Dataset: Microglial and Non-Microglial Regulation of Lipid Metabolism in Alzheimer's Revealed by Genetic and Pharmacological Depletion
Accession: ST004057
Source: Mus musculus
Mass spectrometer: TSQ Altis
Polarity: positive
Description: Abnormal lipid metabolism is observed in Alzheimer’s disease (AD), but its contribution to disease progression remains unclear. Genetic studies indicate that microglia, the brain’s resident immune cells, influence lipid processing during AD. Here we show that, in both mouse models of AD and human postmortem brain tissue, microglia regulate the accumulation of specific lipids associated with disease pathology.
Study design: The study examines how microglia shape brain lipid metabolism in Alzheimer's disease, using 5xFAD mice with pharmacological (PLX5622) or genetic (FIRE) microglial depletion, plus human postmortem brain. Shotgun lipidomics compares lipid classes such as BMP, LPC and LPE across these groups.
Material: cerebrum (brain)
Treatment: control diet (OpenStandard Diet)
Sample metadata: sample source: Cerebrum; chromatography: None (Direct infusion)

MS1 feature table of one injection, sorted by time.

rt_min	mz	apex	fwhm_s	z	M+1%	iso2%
0.07	694.9	1.6e5	6	-	-	-
0.10	825.6	2.4e5	4	-	-	-
0.10	631.8	2.2e5	5	-	-	-
0.14	648.8	2.3e5	5	-	-	-
0.15	515.9	4.5e5	7	-	-	-
0.15	567.6	2.7e5	5	-	-	-
0.16	643.9	1.8e5	7	-	-	-
0.17	614.8	6.5e5	5	-	-	-
0.17	650.8	1.7e5	6	-	-	-
0.21	569.6	7.7e5	9	-	-	-
0.21	698.0	1.5e5	7	-	-	-
0.22	748.9	2.0e5	6	-	-	-
0.23	561.5	8.2e5	12	-	-	-
0.23	540.1	3.4e5	7	-	-	-
0.23	516.0	3.0e5	4	-	-	-
0.25	755.7	1.4e5	4	-	-	-
